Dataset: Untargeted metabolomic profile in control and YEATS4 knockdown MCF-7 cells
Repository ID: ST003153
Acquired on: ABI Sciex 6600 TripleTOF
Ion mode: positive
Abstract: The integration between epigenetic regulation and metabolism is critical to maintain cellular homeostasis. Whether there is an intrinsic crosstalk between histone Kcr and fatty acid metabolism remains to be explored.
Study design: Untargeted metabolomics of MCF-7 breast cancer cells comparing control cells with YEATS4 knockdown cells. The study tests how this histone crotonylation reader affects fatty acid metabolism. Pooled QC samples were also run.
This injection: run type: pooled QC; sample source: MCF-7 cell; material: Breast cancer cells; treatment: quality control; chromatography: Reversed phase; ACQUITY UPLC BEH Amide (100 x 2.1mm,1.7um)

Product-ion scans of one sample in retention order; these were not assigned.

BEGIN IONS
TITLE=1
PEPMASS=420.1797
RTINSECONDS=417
258.118 100
104.108 72
130.052 28
84.047 28
88.042 21
102.056 13
97.031 7
116.073 7
148.070 7
184.079 6
END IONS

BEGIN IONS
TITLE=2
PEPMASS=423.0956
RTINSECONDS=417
212.051 100
90.055 22
98.035 20
97.031 18
114.069 17
194.040 5
195.024 4
132.079 3
247.105 3
258.116 3
END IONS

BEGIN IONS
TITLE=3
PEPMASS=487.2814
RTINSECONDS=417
487.282 100
416.244 14
470.249 8
212.049 6
326.184 6
398.225 3
70.067 2
98.033 2
129.103 2
226.125 2
END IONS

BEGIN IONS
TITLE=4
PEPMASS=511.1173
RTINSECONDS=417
511.116 100
452.040 93
226.959 74
328.045 66
206.063 48
400.072 41
487.275 39
322.981 37
340.989 34
226.092 28
END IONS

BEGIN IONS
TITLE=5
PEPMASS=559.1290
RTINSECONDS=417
348.087 100
136.066 33
216.023 1
511.119 1
END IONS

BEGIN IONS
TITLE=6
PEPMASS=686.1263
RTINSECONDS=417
348.081 100
564.076 73
450.031 71
136.066 39
546.058 28
250.101 15
296.974 10
314.972 10
392.981 8
232.092 5
END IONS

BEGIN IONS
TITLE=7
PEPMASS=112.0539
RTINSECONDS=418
95.027 100
67.033 29
68.015 29
69.047 29
94.042 29
42.036 19
52.020 19
71.028 19
43.031 10
56.960 10
END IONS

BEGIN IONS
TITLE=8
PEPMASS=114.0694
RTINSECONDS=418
44.051 100
41.039 18
43.029 14
42.035 5
68.058 5
69.048 5
86.060 5
95.030 5
96.084 5
97.041 5
END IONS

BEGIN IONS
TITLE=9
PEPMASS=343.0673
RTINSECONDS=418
97.030 100
98.035 97
88.042 70
130.053 65
72.081 61
148.065 43
84.048 40
102.058 36
132.080 19
70.067 7
END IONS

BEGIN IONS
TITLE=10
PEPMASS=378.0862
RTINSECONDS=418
184.078 100
264.043 75
98.035 19
166.081 17
97.034 10
72.084 7
86.100 7
102.058 7
112.085 7
130.056 7
END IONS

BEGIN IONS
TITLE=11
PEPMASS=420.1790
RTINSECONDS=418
104.109 100
258.118 99
97.030 16
184.079 12
116.074 10
125.005 4
70.066 3
86.098 3
199.038 3
169.068 2
END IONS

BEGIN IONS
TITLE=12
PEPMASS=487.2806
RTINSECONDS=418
487.285 100
416.247 11
326.197 4
470.253 3
258.121 3
70.066 2
104.112 2
129.104 2
226.121 2
237.144 2
END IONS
